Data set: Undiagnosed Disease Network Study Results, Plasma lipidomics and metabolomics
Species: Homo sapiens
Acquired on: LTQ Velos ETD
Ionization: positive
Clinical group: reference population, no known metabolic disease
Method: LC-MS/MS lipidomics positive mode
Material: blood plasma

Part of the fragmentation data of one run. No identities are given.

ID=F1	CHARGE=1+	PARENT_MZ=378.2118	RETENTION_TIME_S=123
| mass | Abund |
| :-: | :-: |
| 95.101 | 32 |
| 97.026 | 70 |
| 99.006 | 82 |
| 101.123 | 37 |
| 113.059 | 62 |
| 115.062 | 81 |
| 123.021 | 38 |
| 137.123 | 26 |
| 141.114 | 36 |
| 157.079 | 72 |
| 248.124 | 58 |
| 318.154 | 22 |
| 360.372 | 95 |
| 361.250 | 100 |
//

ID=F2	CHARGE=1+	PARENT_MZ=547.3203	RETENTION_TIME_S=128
| mass | Abund |
| :-: | :-: |
| 401.282 | 16 |
| 417.307 | 66 |
| 427.329 | 18 |
| 449.159 | 31 |
| 459.420 | 18 |
| 487.323 | 40 |
| 489.392 | 59 |
| 501.474 | 17 |
| 503.255 | 23 |
| 512.400 | 44 |
| 515.470 | 18 |
| 528.811 | 44 |
| 529.469 | 100 |
| 530.375 | 86 |
//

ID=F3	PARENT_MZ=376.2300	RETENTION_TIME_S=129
| mass | Abund |
| :-: | :-: |
| 97.101 | 11 |
| 99.063 | 32 |
| 113.058 | 11 |
| 115.099 | 6 |
| 123.149 | 7 |
| 141.038 | 6 |
| 157.074 | 50 |
| 169.209 | 6 |
| 299.233 | 7 |
| 313.251 | 6 |
| 331.001 | 54 |
| 341.177 | 38 |
| 358.318 | 21 |
| 359.191 | 100 |
//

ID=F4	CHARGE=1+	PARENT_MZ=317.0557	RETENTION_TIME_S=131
| mass | Abund |
| :-: | :-: |
| 123.160 | 4 |
| 197.038 | 4 |
| 221.219 | 4 |
| 239.139 | 6 |
| 257.102 | 6 |
| 259.205 | 8 |
| 271.060 | 86 |
| 271.986 | 5 |
| 281.224 | 5 |
| 282.201 | 5 |
| 289.140 | 38 |
| 298.234 | 9 |
| 299.110 | 100 |
| 300.117 | 31 |
//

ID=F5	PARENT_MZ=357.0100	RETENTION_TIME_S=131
| mass | Abund |
| :-: | :-: |
| 143.081 | 2 |
| 229.082 | 1 |
| 247.092 | 11 |
| 248.095 | 1 |
| 252.997 | 2 |
| 267.013 | 3 |
| 295.009 | 2 |
| 295.992 | 1 |
| 296.987 | 18 |
| 310.009 | 1 |
| 311.002 | 15 |
| 313.018 | 1 |
| 338.998 | 1 |
| 357.008 | 100 |
//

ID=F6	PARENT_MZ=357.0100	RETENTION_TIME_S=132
| mass | Abund |
| :-: | :-: |
| 113.145 | 9 |
| 225.092 | 11 |
| 247.186 | 9 |
| 269.174 | 16 |
| 295.100 | 21 |
| 296.355 | 9 |
| 297.073 | 42 |
| 311.165 | 75 |
| 312.315 | 13 |
| 313.220 | 13 |
| 321.236 | 14 |
| 338.342 | 12 |
| 339.158 | 100 |
| 340.226 | 15 |
//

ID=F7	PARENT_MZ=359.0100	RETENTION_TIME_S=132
| mass | Abund |
| :-: | :-: |
| 143.081 | 2 |
| 242.996 | 1 |
| 247.092 | 12 |
| 248.094 | 1 |
| 254.996 | 2 |
| 269.012 | 3 |
| 297.008 | 1 |
| 297.988 | 2 |
| 298.986 | 19 |
| 312.005 | 2 |
| 313.001 | 16 |
| 315.017 | 2 |
| 340.997 | 2 |
| 359.007 | 100 |
//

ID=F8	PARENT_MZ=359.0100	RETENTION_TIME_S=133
| mass | Abund |
| :-: | :-: |
| 210.969 | 8 |
| 231.214 | 7 |
| 255.180 | 8 |
| 271.200 | 8 |
| 297.122 | 24 |
| 298.100 | 9 |
| 299.108 | 20 |
| 313.059 | 47 |
| 314.207 | 16 |
| 315.215 | 11 |
| 317.259 | 8 |
| 323.173 | 10 |
| 341.130 | 100 |
| 342.235 | 45 |
//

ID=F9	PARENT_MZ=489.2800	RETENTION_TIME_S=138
| mass | Abund |
| :-: | :-: |
| 359.239 | 24 |
| 401.193 | 18 |
| 415.253 | 12 |
| 425.336 | 10 |
| 426.343 | 13 |
| 429.264 | 13 |
| 431.170 | 18 |
| 444.216 | 12 |
| 454.344 | 18 |
| 457.148 | 11 |
| 470.477 | 20 |
| 471.295 | 100 |
| 472.245 | 76 |
| 480.832 | 89 |
//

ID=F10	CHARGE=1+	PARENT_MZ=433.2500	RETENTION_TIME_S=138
| mass | Abund |
| :-: | :-: |
| 155.066 | 10 |
| 329.209 | 8 |
| 342.355 | 13 |
| 343.328 | 19 |
| 345.235 | 9 |
| 373.201 | 8 |
| 387.290 | 15 |
| 388.421 | 8 |
| 389.298 | 14 |
| 397.414 | 10 |
| 398.262 | 9 |
| 401.236 | 15 |
| 415.315 | 83 |
| 416.211 | 100 |
//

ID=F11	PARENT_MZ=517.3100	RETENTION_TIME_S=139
| mass | Abund |
| :-: | :-: |
| 255.212 | 12 |
| 317.095 | 17 |
| 327.138 | 13 |
| 385.148 | 12 |
| 387.275 | 24 |
| 429.283 | 14 |
| 443.244 | 17 |
| 457.230 | 21 |
| 459.330 | 22 |
| 471.354 | 11 |
| 482.350 | 18 |
| 485.303 | 16 |
| 499.298 | 100 |
| 500.237 | 45 |
//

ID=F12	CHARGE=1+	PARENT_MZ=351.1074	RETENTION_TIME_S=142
| mass | Abund |
| :-: | :-: |
| 123.105 | 13 |
| 171.083 | 11 |
| 191.153 | 12 |
| 195.215 | 8 |
| 223.221 | 12 |
| 237.176 | 13 |
| 261.267 | 8 |
| 291.159 | 35 |
| 293.139 | 18 |
| 305.292 | 45 |
| 307.230 | 19 |
| 309.275 | 12 |
| 333.209 | 100 |
| 342.249 | 11 |
//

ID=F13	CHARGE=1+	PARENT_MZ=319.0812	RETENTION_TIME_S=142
| mass | Abund |
| :-: | :-: |
| 109.150 | 8 |
| 122.981 | 10 |
| 137.160 | 9 |
| 149.102 | 11 |
| 157.105 | 19 |
| 158.123 | 13 |
| 165.216 | 11 |
| 184.164 | 11 |
| 273.227 | 20 |
| 283.224 | 17 |
| 284.155 | 16 |
| 287.214 | 19 |
| 301.245 | 100 |
| 302.188 | 98 |
//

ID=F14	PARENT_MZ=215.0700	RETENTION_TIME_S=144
| mass | Abund |
| :-: | :-: |
| 71.083 | 7 |
| 83.108 | 17 |
| 97.041 | 11 |
| 101.096 | 25 |
| 119.068 | 100 |
| 137.141 | 3 |
| 165.053 | 12 |
| 183.131 | 3 |
| 185.036 | 3 |
| 197.079 | 5 |
//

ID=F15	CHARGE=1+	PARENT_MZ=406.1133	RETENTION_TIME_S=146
| mass | Abund |
| :-: | :-: |
| 114.052 | 100 |
| 292.995 | 18 |
| 374.122 | 4 |
| 387.248 | 4 |
| 388.264 | 4 |
| 389.174 | 6 |
//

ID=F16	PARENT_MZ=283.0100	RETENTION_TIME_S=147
| mass | Abund |
| :-: | :-: |
| 89.080 | 53 |
| 123.128 | 9 |
| 133.074 | 100 |
| 165.158 | 6 |
| 169.081 | 5 |
| 177.105 | 87 |
| 195.100 | 22 |
| 221.192 | 12 |
| 223.208 | 11 |
| 225.128 | 8 |
| 237.182 | 17 |
| 239.136 | 18 |
| 247.272 | 11 |
| 265.145 | 75 |
//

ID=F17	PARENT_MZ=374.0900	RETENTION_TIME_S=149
| mass | Abund |
| :-: | :-: |
| 114.080 | 100 |
| 307.180 | 6 |
| 339.271 | 2 |
| 356.344 | 4 |
| 357.231 | 15 |
//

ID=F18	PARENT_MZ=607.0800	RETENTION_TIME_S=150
| mass | Abund |
| :-: | :-: |
| 315.043 | 100 |
| 477.297 | 4 |
| 519.434 | 2 |
| 547.361 | 2 |
| 588.413 | 3 |
| 589.403 | 10 |
| 590.414 | 2 |
//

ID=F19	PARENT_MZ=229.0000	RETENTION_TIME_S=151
| mass | Abund |
| :-: | :-: |
| 116.993 | 12 |
| 147.010 | 35 |
| 165.020 | 100 |
| 198.938 | 9 |
| 211.048 | 8 |
//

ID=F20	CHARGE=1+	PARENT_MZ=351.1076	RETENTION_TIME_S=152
| mass | Abund |
| :-: | :-: |
| 123.117 | 10 |
| 157.194 | 12 |
| 193.149 | 21 |
| 209.171 | 10 |
| 235.192 | 12 |
| 237.216 | 22 |
| 251.239 | 15 |
| 263.096 | 29 |
| 291.219 | 36 |
| 293.259 | 38 |
| 305.301 | 15 |
| 307.263 | 12 |
| 319.236 | 24 |
| 333.320 | 100 |
//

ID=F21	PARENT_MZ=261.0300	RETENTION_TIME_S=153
| mass | Abund |
| :-: | :-: |
| 165.140 | 3 |
| 183.037 | 94 |
| 228.977 | 100 |
| 243.117 | 3 |
//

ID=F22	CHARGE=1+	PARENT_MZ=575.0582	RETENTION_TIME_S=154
| mass | Abund |
| :-: | :-: |
| 255.164 | 2 |
| 282.954 | 96 |
| 313.239 | 3 |
| 314.997 | 100 |
| 327.082 | 2 |
| 329.186 | 2 |
| 383.200 | 2 |
| 445.315 | 4 |
| 487.326 | 3 |
| 501.242 | 2 |
| 515.237 | 5 |
| 539.199 | 3 |
| 557.264 | 8 |
| 558.284 | 2 |
//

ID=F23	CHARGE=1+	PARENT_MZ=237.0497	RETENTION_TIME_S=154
| mass | Abund |
| :-: | :-: |
| 109.079 | 6 |
| 119.012 | 7 |
| 137.087 | 4 |
| 164.110 | 4 |
| 177.159 | 13 |
| 179.057 | 21 |
| 191.194 | 16 |
| 193.226 | 5 |
| 195.195 | 9 |
| 201.200 | 9 |
| 204.985 | 44 |
| 209.164 | 4 |
| 218.216 | 5 |
| 219.204 | 100 |
//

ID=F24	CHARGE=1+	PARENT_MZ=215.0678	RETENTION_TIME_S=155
| mass | Abund |
| :-: | :-: |
| 71.048 | 7 |
| 83.067 | 19 |
| 97.039 | 10 |
| 101.075 | 23 |
| 119.075 | 100 |
| 137.095 | 3 |
| 165.004 | 11 |
| 183.048 | 3 |
| 185.077 | 2 |
| 197.068 | 6 |
//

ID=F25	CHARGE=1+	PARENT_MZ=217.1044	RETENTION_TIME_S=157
| mass | Abund |
| :-: | :-: |
| 95.081 | 7 |
| 128.990 | 7 |
| 133.150 | 11 |
| 135.105 | 8 |
| 147.188 | 14 |
| 155.171 | 16 |
| 157.179 | 18 |
| 161.060 | 16 |
| 173.198 | 100 |
| 175.040 | 28 |
| 189.193 | 12 |
| 198.201 | 7 |
| 199.094 | 69 |
| 200.170 | 6 |
//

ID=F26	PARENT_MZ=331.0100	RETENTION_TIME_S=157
| mass | Abund |
| :-: | :-: |
| 189.098 | 4 |
| 216.970 | 4 |
| 235.230 | 4 |
| 248.162 | 4 |
| 249.044 | 30 |
| 253.085 | 18 |
| 255.142 | 4 |
| 263.078 | 5 |
| 271.134 | 17 |
| 273.204 | 6 |
| 285.164 | 4 |
| 287.111 | 6 |
| 298.935 | 100 |
| 313.138 | 33 |
//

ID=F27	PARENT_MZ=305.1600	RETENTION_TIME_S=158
| mass | Abund |
| :-: | :-: |
| 141.051 | 11 |
| 175.121 | 10 |
| 191.060 | 28 |
| 205.175 | 13 |
| 217.216 | 9 |
| 223.026 | 15 |
| 227.026 | 100 |
| 231.166 | 9 |
| 245.171 | 33 |
| 247.261 | 9 |
| 261.238 | 8 |
| 273.053 | 48 |
| 287.151 | 84 |
| 288.172 | 9 |
//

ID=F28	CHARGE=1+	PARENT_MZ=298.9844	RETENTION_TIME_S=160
| mass | Abund |
| :-: | :-: |
| 123.041 | 2 |
| 135.003 | 8 |
| 155.068 | 1 |
| 164.930 | 1 |
| 173.055 | 2 |
| 209.078 | 1 |
| 211.095 | 2 |
| 211.131 | 1 |
| 217.045 | 4 |
| 217.081 | 17 |
| 221.018 | 2 |
| 255.132 | 2 |
| 271.145 | 5 |
| 298.985 | 100 |
//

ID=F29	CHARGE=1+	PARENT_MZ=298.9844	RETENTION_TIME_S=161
| mass | Abund |
| :-: | :-: |
| 123.101 | 8 |
| 135.031 | 8 |
| 139.069 | 6 |
| 199.107 | 6 |
| 209.124 | 6 |
| 211.120 | 27 |
| 217.017 | 100 |
| 225.022 | 22 |
| 235.169 | 7 |
| 239.126 | 10 |
| 253.223 | 12 |
| 255.116 | 18 |
| 267.272 | 6 |
| 281.171 | 46 |
//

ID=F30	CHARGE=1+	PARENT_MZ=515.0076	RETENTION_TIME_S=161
| mass | Abund |
| :-: | :-: |
| 104.992 | 33 |
| 186.995 | 100 |
| 268.916 | 8 |
| 268.998 | 48 |
//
